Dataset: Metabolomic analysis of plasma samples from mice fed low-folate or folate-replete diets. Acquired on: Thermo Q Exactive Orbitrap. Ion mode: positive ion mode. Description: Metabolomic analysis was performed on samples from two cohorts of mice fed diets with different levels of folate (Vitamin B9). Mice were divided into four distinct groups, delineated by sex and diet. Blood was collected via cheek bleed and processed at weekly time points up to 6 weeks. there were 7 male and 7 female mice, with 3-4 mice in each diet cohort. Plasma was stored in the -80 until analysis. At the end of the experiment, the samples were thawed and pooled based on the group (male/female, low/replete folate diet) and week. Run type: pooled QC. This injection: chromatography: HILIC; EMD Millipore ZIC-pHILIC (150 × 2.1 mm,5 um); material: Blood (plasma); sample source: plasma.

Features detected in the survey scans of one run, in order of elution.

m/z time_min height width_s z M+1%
192.131 18.09 6.3e4 14 - -
236.922 18.09 6.2e4 10 - -
380.900 18.09 5.5e4 18 - -
420.866 18.11 1.8e5 32 - -
140.971 18.11 1.7e5 23 - -
623.828 18.11 1.5e5 13 - -
718.801 18.11 1.3e5 21 - -
128.992 18.11 1.1e5 18 - -
749.800 18.11 1.1e5 24 - -
884.792 18.11 1.1e5 17 - -
477.846 18.11 9.7e4 26 - -
685.827 18.11 8.4e4 12 - -
990.755 18.11 7.7e4 25 - -
128.915 18.11 7.6e4 13 - -
212.936 18.11 6.6e4 12 - -
286.928 18.11 6.2e4 24 - -
435.855 18.13 1.7e5 24 - -
561.828 18.13 1.7e5 23 - -
581.837 18.13 1.5e5 26 - -
539.847 18.13 1.2e5 25 - -
466.856 18.13 9.9e4 23 - -
848.716 18.13 7.6e4 20 - -
81.045 18.13 5.0e4 27 - -
612.837 18.15 1.0e5 24 - -
791.791 18.15 8.6e4 26 - -
886.763 18.17 2.4e5 7 - -
782.772 18.17 1.6e5 25 - -
855.763 18.17 1.3e5 17 - -
447.347 18.17 9.4e4 77 - -
212.128 18.17 8.8e4 43 - -
331.002 18.21 8.8e4 232 - -
441.297 18.21 8.5e4 67 - -
124.039 18.21 6.5e4 45 - -
82.014 18.21 4.0e4 11 - -
643.837 18.23 8.4e4 24 - -
371.315 18.23 5.9e4 10 - -
464.844 18.23 4.7e4 8 - -
220.182 18.25 6.3e4 61 - -
452.321 18.25 5.9e4 11 - -
642.801 18.27 9.1e4 11 - -
